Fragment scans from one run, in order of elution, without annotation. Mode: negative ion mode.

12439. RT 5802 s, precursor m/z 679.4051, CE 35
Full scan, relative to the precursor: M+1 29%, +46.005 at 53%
high: [277.2651, 661.5826]
mid: [400.7391, 402.3839, 420.1152, 429.0832, 481.0062, 513.0431, 606.2387, 662.7778]

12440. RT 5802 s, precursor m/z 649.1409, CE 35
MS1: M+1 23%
high: [605.2198]
mid: [631.6538]
low: [447.3166, 461.2467, 561.7458, 589.3851, 602.4676, 604.4086, 612.4886, 630.0468]

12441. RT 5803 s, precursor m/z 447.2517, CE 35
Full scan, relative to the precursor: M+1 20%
high: [279.2614, 280.3202]
low: [431.3282]

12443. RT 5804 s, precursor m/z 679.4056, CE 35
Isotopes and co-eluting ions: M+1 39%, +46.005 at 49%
high: [277.3238]
mid: [211.1577, 249.2265, 401.1512, 419.2084, 447.2666, 513.1051, 635.0266, 661.4616]
low: [429.2531]

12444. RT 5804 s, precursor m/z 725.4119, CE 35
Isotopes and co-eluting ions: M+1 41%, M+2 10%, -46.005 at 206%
high: [679.2485]
mid: [277.3203]
low: [401.2956, 513.0347, 568.8895, 678.5396, 681.4228, 704.9966, 705.9935, 706.7977]

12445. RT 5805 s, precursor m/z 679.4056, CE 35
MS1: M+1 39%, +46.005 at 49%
high: [277.2190]
mid: [211.1900, 401.1738, 402.2366, 419.1496, 513.9056, 617.4780, 636.1977, 661.7257, 662.7383]

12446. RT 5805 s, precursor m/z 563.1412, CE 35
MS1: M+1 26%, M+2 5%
high: [269.1888]
mid: [431.1663]
low: [311.1539, 443.1053, 545.3845]

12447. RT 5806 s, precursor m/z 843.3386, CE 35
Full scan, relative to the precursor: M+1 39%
high: [487.2004, 635.4190, 653.1779, 667.1714]
mid: [307.2061, 355.1424, 649.3803, 799.3564, 807.3428, 824.8809]

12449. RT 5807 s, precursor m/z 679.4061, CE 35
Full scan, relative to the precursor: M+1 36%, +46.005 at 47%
high: [277.2501]
mid: [249.2895, 401.1463, 419.1397, 447.2537, 513.1349, 635.2156, 660.6947, 661.4904]
low: [211.1320]

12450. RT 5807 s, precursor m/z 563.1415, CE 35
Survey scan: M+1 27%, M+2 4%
high: [269.1211]
mid: [431.1583]
low: [311.1451, 443.1785, 519.5167, 545.6418]

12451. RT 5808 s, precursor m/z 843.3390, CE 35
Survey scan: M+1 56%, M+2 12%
high: [487.2905, 667.3224, 799.3077]
mid: [341.2120, 354.9871, 443.2291, 473.2913, 635.4062, 653.2685, 823.5834]

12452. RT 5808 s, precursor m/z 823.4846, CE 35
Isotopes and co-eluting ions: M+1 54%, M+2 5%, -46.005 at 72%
high: [479.2072, 732.9075, 733.5610, 762.9455, 787.5050, 805.4930]
mid: [677.2997, 719.3383, 777.2375, 786.8668]

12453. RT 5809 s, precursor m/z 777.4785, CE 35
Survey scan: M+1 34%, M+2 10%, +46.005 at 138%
high: [709.5159, 713.0137]
mid: [685.4971, 715.8126, 717.4915, 727.5668, 731.6885, 733.2303, 759.1874, 759.8992]

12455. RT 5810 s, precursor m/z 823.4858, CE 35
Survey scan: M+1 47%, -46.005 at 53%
high: [607.8895, 739.4553, 787.6884, 805.6750]
mid: [437.2546, 475.3791, 600.8759, 694.7603, 763.4734, 792.6484]

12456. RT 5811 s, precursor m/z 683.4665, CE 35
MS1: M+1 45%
high: [255.2613, 277.3201]
mid: [279.3285, 422.9894, 447.2002, 561.6541, 563.0471, 623.4360, 655.6923, 665.4756]

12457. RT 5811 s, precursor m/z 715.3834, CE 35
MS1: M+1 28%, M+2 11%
high: [461.5273, 679.1591, 699.6354]
mid: [255.1722, 569.3611, 669.8746, 671.7086, 697.2347, 697.9575]
low: [462.4194]

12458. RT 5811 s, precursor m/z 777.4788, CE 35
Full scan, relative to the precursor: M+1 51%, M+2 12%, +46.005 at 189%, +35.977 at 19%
high: [709.4833, 759.6010]
mid: [249.1471, 291.2871, 431.3493, 525.3049, 527.2478, 713.0217, 731.2779, 732.7487]

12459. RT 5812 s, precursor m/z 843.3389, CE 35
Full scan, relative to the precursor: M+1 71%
high: [487.0726, 487.8033, 488.4998, 505.2496, 635.3677, 667.3381, 668.3563, 800.2138, 825.0205, 826.2883]

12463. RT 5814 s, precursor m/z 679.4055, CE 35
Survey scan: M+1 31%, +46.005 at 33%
high: [277.3288, 331.0152, 431.3868, 515.0985, 637.0945, 661.0535, 662.3906, 663.5333]
mid: [621.8909, 623.5783]

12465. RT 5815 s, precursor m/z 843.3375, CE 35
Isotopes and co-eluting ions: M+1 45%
high: [487.2449, 505.4666, 636.1963, 667.3774, 668.1841, 771.8469, 800.1937, 802.0229, 825.1236, 826.4385]

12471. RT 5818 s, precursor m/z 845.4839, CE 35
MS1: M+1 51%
high: [699.5271]
mid: [553.5197, 780.8775]
low: [535.4199, 633.4765, 681.4891]

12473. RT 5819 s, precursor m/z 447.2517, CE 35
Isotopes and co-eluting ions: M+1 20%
high: [279.3188]

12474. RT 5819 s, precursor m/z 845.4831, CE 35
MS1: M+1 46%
high: [699.4686]
mid: [553.3934, 780.9979]
low: [535.5402, 633.3467, 681.4997, 801.2520, 827.4039]

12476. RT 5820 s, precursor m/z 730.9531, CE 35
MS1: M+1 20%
high: [280.9196, 330.9702, 371.2695, 381.0900, 431.0095, 454.2458, 712.7490]
mid: [337.3324, 531.0974, 713.5352]

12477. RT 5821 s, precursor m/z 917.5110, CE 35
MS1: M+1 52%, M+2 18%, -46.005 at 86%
high: [463.1815, 531.0497, 533.1552, 599.3315, 757.3984, 818.9450, 871.3671, 881.1851, 885.8167, 896.8054]

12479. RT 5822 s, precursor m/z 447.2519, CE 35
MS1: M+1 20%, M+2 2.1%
high: [185.0326, 429.4108]
mid: [211.1942, 259.1671, 313.0419, 376.1659, 387.2345, 402.4770, 403.3112, 411.4024]

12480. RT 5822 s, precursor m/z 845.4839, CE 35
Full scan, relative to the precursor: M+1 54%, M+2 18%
high: [700.4537]
mid: [553.4272, 554.4568, 699.4319]
low: [535.4525, 681.4740, 682.6612, 781.9023]

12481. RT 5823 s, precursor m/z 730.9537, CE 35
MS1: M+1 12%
high: [280.9528, 713.7206]
mid: [269.0484, 318.9403, 381.1001, 639.9722, 670.8826, 687.6644, 710.5319, 714.4409]

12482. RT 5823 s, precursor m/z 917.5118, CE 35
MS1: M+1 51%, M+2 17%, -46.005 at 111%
high: [447.4783, 453.5116, 591.5658, 837.0792, 873.4655, 899.8978]
mid: [306.8301, 694.3757, 874.9350, 879.1186]

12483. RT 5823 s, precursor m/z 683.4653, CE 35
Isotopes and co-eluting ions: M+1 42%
high: [277.2622]
mid: [423.1273, 647.0837, 665.3240]
low: [253.0856, 279.0005, 455.4900, 606.7348, 623.4050, 666.0019]

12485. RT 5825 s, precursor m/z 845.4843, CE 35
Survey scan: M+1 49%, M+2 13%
high: [699.6093, 700.4508]
mid: [553.3908, 554.4412, 682.5172]
low: [535.5450, 536.4884, 781.5411, 782.2103]

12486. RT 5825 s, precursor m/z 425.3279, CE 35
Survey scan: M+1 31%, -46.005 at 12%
high: [363.4374, 407.3377]
mid: [379.4474, 381.2798, 389.3700]
low: [339.1237, 347.1758, 365.0826, 367.3783, 409.0127]

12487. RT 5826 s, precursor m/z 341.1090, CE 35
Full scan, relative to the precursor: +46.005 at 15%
high: [179.0125, 279.3337, 297.2538, 323.2420]
mid: [142.9980, 183.0733, 267.1913, 281.2704, 322.2854, 325.2642]

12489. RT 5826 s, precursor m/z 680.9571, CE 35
high: [277.1940, 278.2205, 662.7558]
mid: [211.1315, 249.2746, 280.9940, 401.6523, 429.2126, 634.4214, 636.2917]

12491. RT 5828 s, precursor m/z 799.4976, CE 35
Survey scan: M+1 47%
high: [413.3335, 431.2994, 487.3263, 505.2658]
low: [311.3709, 507.6732, 577.6595, 725.5437, 739.3376, 781.5076]

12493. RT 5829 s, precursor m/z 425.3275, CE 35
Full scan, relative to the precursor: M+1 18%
high: [363.3630, 407.4799]
mid: [379.4013, 389.3631, 406.8653]
low: [365.1894, 367.4242, 383.1819, 405.1205]

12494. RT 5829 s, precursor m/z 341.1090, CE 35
high: [179.1029, 279.2524, 297.2097, 323.2778]
mid: [113.0600, 160.9892, 305.2164, 325.2478]
low: [281.1384, 295.3005]

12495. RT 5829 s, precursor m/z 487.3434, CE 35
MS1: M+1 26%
high: [425.3778]
mid: [443.3951]
low: [409.3380, 469.4001, 471.1552]

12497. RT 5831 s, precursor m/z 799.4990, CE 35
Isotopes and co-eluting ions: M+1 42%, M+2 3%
high: [413.2841, 487.2759, 505.2872]
mid: [431.3014]
low: [311.2264, 345.4197, 725.3460, 739.5283, 755.1152]

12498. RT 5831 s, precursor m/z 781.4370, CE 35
high: [735.3375]
mid: [277.2682, 762.5904, 763.6431]
low: [239.1419, 457.4641, 581.0739, 717.5479, 723.6116, 745.4739]

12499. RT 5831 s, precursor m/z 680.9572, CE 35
high: [277.2910, 278.2260, 605.2654, 608.5062, 634.3917, 636.3696, 637.3105, 662.7739, 663.6172]
mid: [661.0957]

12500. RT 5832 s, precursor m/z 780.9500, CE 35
high: [762.6843]
mid: [330.9704, 381.0760, 455.2604, 502.1494, 678.6497, 721.1329, 737.7136, 744.2846, 763.7048]

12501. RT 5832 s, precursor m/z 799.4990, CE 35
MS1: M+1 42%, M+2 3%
high: [414.4292, 431.3450, 432.2913, 487.3427, 488.4129, 505.3198, 506.2842]
mid: [413.2141]
low: [545.3689, 726.5098]

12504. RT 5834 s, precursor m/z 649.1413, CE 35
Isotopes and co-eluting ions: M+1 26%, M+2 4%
high: [605.2568]
mid: [587.4892, 630.3769, 631.3264]
low: [517.2184, 546.7595, 572.9728, 588.8605, 604.0498, 627.4825]

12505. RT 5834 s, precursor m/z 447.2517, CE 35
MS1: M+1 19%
high: [280.2053]
mid: [279.3163]
low: [431.3710]

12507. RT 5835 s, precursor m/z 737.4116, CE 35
high: [691.3719]
mid: [277.1036, 591.2159, 676.7565, 690.6164, 693.2952, 718.7725, 719.5173]
low: [512.9810, 665.5726]

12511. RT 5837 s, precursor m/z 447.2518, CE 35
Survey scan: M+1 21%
high: [280.2173]
mid: [279.2586]
low: [431.1947]

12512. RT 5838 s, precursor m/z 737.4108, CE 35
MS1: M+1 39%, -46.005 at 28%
high: [691.3541]
mid: [277.2946, 690.7197, 718.5467, 719.5123]
low: [475.3219, 512.9293, 677.6406, 693.3727, 701.3323]

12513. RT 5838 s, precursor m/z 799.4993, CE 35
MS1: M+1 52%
high: [413.4023, 414.4146, 487.3566, 488.2832, 505.3764, 506.4590]
mid: [431.2854, 432.3489]
low: [726.3134, 781.9617]

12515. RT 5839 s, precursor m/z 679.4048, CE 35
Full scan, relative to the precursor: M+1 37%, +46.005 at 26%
high: [277.2236, 635.1274, 661.6937]
mid: [211.1076, 249.2773, 429.1870, 447.1108, 513.1608, 619.5923, 660.7857]

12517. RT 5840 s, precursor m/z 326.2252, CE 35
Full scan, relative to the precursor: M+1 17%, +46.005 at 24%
high: [135.0089, 183.0849, 242.2700]
mid: [174.1234, 175.0326, 184.0290, 189.0047, 257.2021, 281.3239, 307.3595]

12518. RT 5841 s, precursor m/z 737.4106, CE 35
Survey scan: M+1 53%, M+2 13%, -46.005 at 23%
high: [692.2092]
mid: [691.4310, 719.7712, 720.7126]
low: [460.3096, 522.6428, 635.6540, 654.3659, 678.4083, 694.3001]

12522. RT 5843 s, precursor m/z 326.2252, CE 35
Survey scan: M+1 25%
high: [135.0663, 173.9305, 182.9731, 242.1966]
mid: [175.1076, 184.1031, 185.0272, 189.1772, 257.2554, 307.2715]

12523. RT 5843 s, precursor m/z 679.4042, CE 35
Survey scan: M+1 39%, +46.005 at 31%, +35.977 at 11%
high: [277.2249, 635.2152]
mid: [211.1667, 249.0856, 447.3843, 605.4382, 617.6293, 633.1390, 660.7219, 661.5480]

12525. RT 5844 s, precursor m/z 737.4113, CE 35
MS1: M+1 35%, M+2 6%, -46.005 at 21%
high: [692.1855]
mid: [277.1601, 565.5919, 567.3017, 690.8534, 719.5388, 720.4339]
low: [608.6159, 694.6992, 695.8900]

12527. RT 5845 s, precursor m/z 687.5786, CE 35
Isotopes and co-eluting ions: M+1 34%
high: [641.5472]
mid: [643.0857, 669.2944]
low: [323.7383, 333.2533, 438.4832, 529.2259, 559.2869, 595.4452, 599.3043]

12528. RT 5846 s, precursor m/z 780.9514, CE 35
high: [762.5315]
mid: [331.1212, 381.0737, 721.6990, 726.3909, 734.6044, 763.3793]
low: [530.7210, 736.5005, 764.4075]

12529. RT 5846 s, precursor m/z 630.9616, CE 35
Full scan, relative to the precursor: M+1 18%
high: [330.9178, 563.1643, 587.4555, 612.6590]
mid: [280.9202, 481.1757, 540.6794, 544.4153, 569.8798, 585.3971]

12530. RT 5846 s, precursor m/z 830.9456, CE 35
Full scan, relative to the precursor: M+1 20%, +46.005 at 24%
high: [331.1719, 391.2610, 577.3922, 579.3802, 618.7674, 770.5032, 784.6404, 786.9841, 792.4415, 813.8149]

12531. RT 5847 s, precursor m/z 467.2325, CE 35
high: [449.2854]
mid: [450.2869]
low: [423.4480, 451.3520]

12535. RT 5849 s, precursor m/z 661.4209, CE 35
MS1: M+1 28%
high: [201.1866, 279.3491, 615.4095, 617.1943, 643.4617]
mid: [477.3951, 617.8627, 641.2022, 642.4560, 645.2983]

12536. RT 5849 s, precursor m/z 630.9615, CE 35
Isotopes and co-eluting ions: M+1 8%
high: [280.8931, 381.0107, 563.1819, 587.5140, 612.7286]
mid: [298.9567, 398.4003, 449.5245, 481.3830, 586.2531]

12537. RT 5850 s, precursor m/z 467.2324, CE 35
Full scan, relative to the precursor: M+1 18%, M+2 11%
high: [449.3015]
mid: [450.2894]
low: [405.4849, 421.2660, 422.4943, 423.4989, 451.2857]

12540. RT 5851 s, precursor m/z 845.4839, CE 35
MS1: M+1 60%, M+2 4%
high: [699.4120]
mid: [553.4725, 780.9610]
low: [535.4949, 681.5383]

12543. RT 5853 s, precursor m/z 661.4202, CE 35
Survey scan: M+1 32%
high: [201.1589, 279.2940, 477.3240]
mid: [460.3723, 593.6416, 601.3978, 617.5291, 641.1000, 643.5652]
low: [616.2807]

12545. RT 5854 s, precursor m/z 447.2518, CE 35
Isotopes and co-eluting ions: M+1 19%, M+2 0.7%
high: [279.2376]

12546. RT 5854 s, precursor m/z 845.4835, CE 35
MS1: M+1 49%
high: [699.5051]
mid: [553.4096, 781.0190]
low: [535.5396, 681.4938]

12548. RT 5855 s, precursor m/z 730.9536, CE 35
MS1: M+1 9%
high: [331.0607, 380.9260, 662.4304, 712.6505, 713.6450]
mid: [281.2923, 369.1198, 477.3591, 644.4142, 687.3829]

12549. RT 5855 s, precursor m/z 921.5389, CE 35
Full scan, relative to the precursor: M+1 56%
high: [775.4421]
mid: [489.4481, 505.3944]
low: [413.2476, 431.4116, 433.4086, 486.9984, 507.0911, 507.7224, 774.8206]

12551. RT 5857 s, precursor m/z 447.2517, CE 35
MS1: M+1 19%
high: [279.2591]

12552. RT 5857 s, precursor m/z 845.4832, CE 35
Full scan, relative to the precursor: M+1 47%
high: [699.6668, 700.4547]
mid: [553.5283, 554.6436]
low: [535.5372, 536.5620, 681.5939, 682.4807]

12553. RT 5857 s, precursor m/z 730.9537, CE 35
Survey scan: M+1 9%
high: [281.0581, 331.1110, 662.4512, 687.5621, 712.6225, 713.4826]
mid: [381.0232, 431.0886, 658.5167, 711.3289]

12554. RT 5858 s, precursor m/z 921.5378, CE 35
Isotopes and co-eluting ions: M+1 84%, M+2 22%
high: [775.5045]
mid: [487.3331, 505.3746]
low: [415.2712, 431.1194, 433.2957, 489.2643, 507.2972, 719.5878, 757.2559]

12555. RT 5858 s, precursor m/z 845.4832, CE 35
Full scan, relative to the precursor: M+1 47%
high: [700.5073, 701.5594]
mid: [554.5508, 555.5891]
low: [553.4803, 682.3995, 683.5682, 699.5061, 829.1826, 829.8506]

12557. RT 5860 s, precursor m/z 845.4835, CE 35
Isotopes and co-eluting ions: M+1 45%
high: [699.5522, 700.4386]
mid: [553.4688, 554.5782]
low: [535.4653, 536.5894, 681.5745, 682.5361, 782.0519]

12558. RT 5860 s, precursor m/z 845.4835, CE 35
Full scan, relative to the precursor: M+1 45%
high: [700.4356, 701.5357]
mid: [554.5298, 555.4468, 699.4906]
low: [536.5761, 553.4551, 683.2488, 683.8640, 829.5430]

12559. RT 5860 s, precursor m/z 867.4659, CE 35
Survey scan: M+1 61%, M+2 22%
high: [721.4335]
mid: [575.4660, 703.5075]
low: [557.4092, 722.5434]

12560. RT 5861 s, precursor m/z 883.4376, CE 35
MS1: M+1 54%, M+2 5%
high: [737.4368]
mid: [591.4854, 719.4069]
low: [573.5238, 738.4690]

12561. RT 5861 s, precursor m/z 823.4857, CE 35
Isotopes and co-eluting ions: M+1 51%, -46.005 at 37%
high: [733.0395, 739.5886, 787.5515, 804.6977, 805.5451]
mid: [405.1918, 582.2921, 763.9966, 777.4435, 803.2271]

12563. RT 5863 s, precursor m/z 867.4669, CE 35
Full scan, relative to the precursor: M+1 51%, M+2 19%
high: [721.3882]
mid: [557.4655, 575.4581, 703.4447]
low: [722.3307]

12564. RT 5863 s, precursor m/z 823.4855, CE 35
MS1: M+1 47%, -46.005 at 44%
high: [698.7748, 722.7536, 739.1251, 769.3036, 777.8225, 778.8365, 787.6694, 794.9706, 804.6406, 805.5319]

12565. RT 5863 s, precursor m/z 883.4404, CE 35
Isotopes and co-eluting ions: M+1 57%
high: [737.5163]
mid: [719.4938]
low: [573.3467, 591.4517, 738.4639, 865.3388]

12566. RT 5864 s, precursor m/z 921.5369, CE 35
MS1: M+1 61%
high: [776.4793]
mid: [507.4759, 758.5157, 775.3399]
low: [413.3942, 434.4314, 489.5654, 506.3442, 757.6675, 904.3229]

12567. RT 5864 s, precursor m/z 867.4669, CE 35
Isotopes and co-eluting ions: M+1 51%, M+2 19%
high: [722.4981]
mid: [704.4003, 721.4424]
low: [557.6398, 558.6494, 575.4882, 576.4786, 597.0432, 703.4247, 850.5804]

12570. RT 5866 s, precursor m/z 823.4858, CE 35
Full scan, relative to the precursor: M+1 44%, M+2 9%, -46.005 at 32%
high: [764.4791, 786.4081, 788.3892, 792.4986, 804.9407]
mid: [439.3762, 494.0138, 531.7066, 741.0484, 806.4001]

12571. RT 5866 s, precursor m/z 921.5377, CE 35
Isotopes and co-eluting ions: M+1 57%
high: [775.8023, 776.5581]
mid: [505.3885, 508.4991, 758.8755]
low: [487.2693, 488.6873, 506.3759, 507.2161, 752.8185]

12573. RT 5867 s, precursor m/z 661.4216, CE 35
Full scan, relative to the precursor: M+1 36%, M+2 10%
high: [201.2347, 279.2299, 280.2465, 643.1639]
mid: [477.1636, 478.4933, 617.5993, 618.9461, 644.0810, 644.6959]

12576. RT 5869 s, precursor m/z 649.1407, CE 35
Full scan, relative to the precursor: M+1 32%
high: [605.1963]
mid: [587.7797, 603.6414, 613.8079, 630.2554, 631.4166]
low: [475.3679, 545.6716, 586.5024, 617.6164]

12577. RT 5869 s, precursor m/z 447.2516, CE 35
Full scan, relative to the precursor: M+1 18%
high: [280.2585]
mid: [279.2248]
low: [429.3212, 431.2193]

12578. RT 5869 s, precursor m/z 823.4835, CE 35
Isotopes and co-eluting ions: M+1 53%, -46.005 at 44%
high: [805.0060]
mid: [493.8134, 552.4672, 617.7526, 689.2496, 708.6295, 763.7960, 778.0695, 786.7108, 788.4683]

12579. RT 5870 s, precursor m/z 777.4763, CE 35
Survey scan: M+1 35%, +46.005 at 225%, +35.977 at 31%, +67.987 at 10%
high: [279.2098, 291.1705, 709.3184, 713.0219, 759.5988]
mid: [249.2330, 527.2213, 708.7112, 733.4355, 741.2292]

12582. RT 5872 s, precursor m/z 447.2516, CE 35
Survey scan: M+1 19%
high: [280.2430]
low: [430.3008, 431.3466]

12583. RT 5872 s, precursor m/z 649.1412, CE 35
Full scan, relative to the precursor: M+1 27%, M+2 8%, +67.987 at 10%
high: [605.1837]
mid: [630.6752, 631.6083]
low: [369.3117, 435.6578, 577.5624, 585.6494, 587.7130, 603.1727, 605.8945]

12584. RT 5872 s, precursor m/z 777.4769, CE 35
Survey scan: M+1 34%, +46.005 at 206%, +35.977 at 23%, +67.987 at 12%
high: [249.2146, 291.2553, 673.2789, 709.4604, 713.1727, 717.5894, 758.9822, 759.6790]
mid: [731.3486, 756.7452]

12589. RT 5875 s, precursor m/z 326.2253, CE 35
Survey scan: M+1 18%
high: [135.0630, 183.0058, 184.1495, 189.1913, 257.2568]
mid: [174.0688, 242.1863, 307.2517, 308.3365, 309.1718]

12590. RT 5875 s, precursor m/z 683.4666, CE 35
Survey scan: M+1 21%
high: [277.3163]
mid: [253.2995, 255.2682, 279.2859, 413.1160, 423.2938, 495.3406, 551.1631, 664.7198, 665.6326]

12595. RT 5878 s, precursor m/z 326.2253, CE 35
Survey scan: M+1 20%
high: [135.0916, 182.9308, 308.2952]
mid: [174.0540, 175.0911, 184.0018, 189.2427, 242.2237, 257.2530, 282.2991]

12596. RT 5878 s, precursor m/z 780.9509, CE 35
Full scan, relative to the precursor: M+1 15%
high: [762.4658]
mid: [268.9753, 431.1896, 635.6216, 726.2263, 735.2289, 736.4954, 744.7546, 748.8605, 763.5135]

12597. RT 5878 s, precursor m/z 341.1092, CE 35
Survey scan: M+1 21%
high: [178.9857, 279.3015, 297.3532, 323.2920, 325.2257]
mid: [161.0694, 280.8719, 295.3506, 296.7202, 326.1703]

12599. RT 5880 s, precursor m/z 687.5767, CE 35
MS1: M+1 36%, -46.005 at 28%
high: [641.6414]
mid: [643.0416, 669.3683]
low: [498.9760, 605.2490, 643.9141, 651.4687, 653.1212, 655.3336, 670.4272]

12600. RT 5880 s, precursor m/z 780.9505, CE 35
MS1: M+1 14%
high: [762.5477]
mid: [608.8315, 720.8433, 763.4579]
low: [280.9964, 664.4532, 677.0351, 677.7274, 686.2619, 694.8856]

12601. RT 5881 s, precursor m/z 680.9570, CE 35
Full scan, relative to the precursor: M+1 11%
high: [662.6909]
mid: [281.0922, 525.7193, 594.2267, 635.6901, 636.4903, 637.5452, 644.7508, 648.2824, 663.6188]

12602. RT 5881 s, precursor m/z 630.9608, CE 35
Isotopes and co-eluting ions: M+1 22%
high: [281.0555, 563.1375, 587.7435, 595.5651, 611.1874, 612.7242]
mid: [431.1608, 489.5266, 567.1399, 594.3397]

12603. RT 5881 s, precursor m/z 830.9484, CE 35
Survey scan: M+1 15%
high: [310.2359, 506.0789, 567.6602, 577.6220, 584.4577, 680.7610, 693.2977, 762.7232, 812.2060, 813.2579]

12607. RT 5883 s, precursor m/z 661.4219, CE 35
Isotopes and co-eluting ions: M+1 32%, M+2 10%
high: [201.1413, 643.6210]
mid: [255.1171, 385.2326, 459.2324, 477.2939, 533.7094, 577.2462, 617.4188, 641.1721]

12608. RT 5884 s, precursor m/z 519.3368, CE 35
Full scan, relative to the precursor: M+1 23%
high: [501.3901]
mid: [265.1427, 475.4346, 502.4122, 503.3608, 504.4338]
low: [266.1986, 465.3542, 474.7697, 476.3845]

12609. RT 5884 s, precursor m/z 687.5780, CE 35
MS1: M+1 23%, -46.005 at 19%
high: [641.6950]
mid: [281.2505, 410.9844, 643.2087, 669.4147]
low: [423.1323, 503.5850, 651.5798, 659.0294, 670.2365]

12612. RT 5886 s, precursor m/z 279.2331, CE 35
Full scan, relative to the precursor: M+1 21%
high: [261.2875]
mid: [235.0686, 259.2243]
low: [207.1058, 218.9517, 221.0114, 233.1068, 234.0220, 236.9740]

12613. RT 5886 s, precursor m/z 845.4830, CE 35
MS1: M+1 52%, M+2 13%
high: [699.5368]
mid: [553.5115, 780.9182]
low: [535.4409, 681.3723]

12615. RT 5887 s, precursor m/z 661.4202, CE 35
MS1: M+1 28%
high: [201.2031, 477.2813, 617.6285, 643.4260]
mid: [491.0291, 593.3891, 615.0507, 628.3719, 631.7198, 632.9238]

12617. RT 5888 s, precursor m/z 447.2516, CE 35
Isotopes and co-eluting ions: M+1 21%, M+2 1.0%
high: [279.2596]

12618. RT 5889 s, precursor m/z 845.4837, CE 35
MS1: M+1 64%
high: [699.4587]
mid: [553.5711, 781.0013]
low: [535.5116, 681.5526]

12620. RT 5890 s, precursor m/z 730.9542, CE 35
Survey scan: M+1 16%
high: [281.1140, 331.1063, 380.9593, 581.9731, 686.4681, 712.3159, 713.4954]
mid: [459.3198, 671.5807, 684.4312]

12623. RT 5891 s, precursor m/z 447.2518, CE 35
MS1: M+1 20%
high: [279.2296]

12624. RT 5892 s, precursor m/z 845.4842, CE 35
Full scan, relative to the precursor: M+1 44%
high: [700.5572]
mid: [553.4880, 554.5683, 699.4813]
low: [536.4645, 681.4232, 682.5717, 781.9429]

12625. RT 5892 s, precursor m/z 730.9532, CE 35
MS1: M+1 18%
high: [281.0293, 331.1467, 581.3203, 662.5314, 684.9139, 687.5876, 703.4564, 710.8568, 713.5527, 729.3300]

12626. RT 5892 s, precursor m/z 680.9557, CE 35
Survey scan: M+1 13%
high: [281.0188, 605.1811, 620.4547, 636.1845, 662.4658]
mid: [381.0353, 581.4059, 607.4359, 637.5427, 663.4832]

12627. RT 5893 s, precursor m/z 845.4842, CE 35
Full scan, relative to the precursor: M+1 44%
high: [700.5172, 701.5114]
mid: [554.5888, 555.5597, 683.5550]
low: [536.5395, 682.2863, 699.6293, 746.0056, 829.7034]

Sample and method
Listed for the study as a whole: Petroselinum crispum, blank sample
Instrument: LTQ-FT (Thermo Fisher Scientific)
This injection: cultivar: Paramount; tissue: shoot; treatment: greenhouse grown, 15N labeled; organism: Petroselinum crispum
Project: LC-MS analysis of parsley
